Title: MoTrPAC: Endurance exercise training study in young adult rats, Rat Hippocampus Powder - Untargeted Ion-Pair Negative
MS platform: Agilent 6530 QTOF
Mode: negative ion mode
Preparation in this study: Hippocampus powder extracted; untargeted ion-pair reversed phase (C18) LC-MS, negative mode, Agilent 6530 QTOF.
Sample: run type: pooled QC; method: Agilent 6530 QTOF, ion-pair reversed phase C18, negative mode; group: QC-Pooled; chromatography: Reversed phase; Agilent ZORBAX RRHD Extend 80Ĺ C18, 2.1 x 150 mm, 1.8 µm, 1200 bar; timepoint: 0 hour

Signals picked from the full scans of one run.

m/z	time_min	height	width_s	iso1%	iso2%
911.764	14.04	4.1e3	44	-	-
467.286	14.04	2.9e3	21	-	-
1147.053	14.04	2.1e3	20	-	-
1187.057	14.04	2.0e3	20	-	-
1115.050	14.04	1.8e3	9	-	-
1125.062	14.04	1.5e3	11	-	-
1159.060	14.05	1.6e3	6	-	-
512.308	14.05	1.5e3	15	-	-
1047.046	14.05	1.4e3	17	-	-
1109.048	14.07	1.7e3	16	-	-
905.745	14.07	1.5e3	26	-	-
1134.071	14.07	1.3e3	11	-	-
977.039	14.07	1.2e3	15	-	-
1148.061	14.09	1.8e3	12	-	-
1150.066	14.09	1.7e3	5	-	-
494.295	14.09	1.6e3	14	-	-
1033.045	14.09	1.5e3	17	-	-
939.037	14.09	1.3e3	18	-	-
925.028	14.09	1.2e3	18	-	-
1046.048	14.09	1.2e3	7	-	-
1089.033	14.10	1.7e3	17	-	-
1123.038	14.12	2.1e3	20	-	-
1079.044	14.12	2.0e3	14	-	-
1153.049	14.12	1.9e3	20	-	-
1055.047	14.12	1.6e3	16	-	-
1186.053	14.12	1.6e3	13	-	-
1035.046	14.12	1.5e3	20	-	-
1027.048	14.12	1.3e3	12	-	-
741.808	14.14	4.7e3	54	-	-
826.786	14.14	4.7e3	37	-	-
1166.694	14.14	4.2e3	26	-	-
391.289	14.14	2.5e3	21	-	-
1038.031	14.14	2.3e3	14	-	-
1165.055	14.14	1.9e3	14	-	-
1009.039	14.14	1.8e3	21	-	-
1097.052	14.14	1.8e3	19	-	-
1189.057	14.14	1.8e3	18	-	-
1003.033	14.14	1.7e3	19	-	-
1141.056	14.14	1.7e3	13	-	-
1071.047	14.14	1.7e3	11	-	-
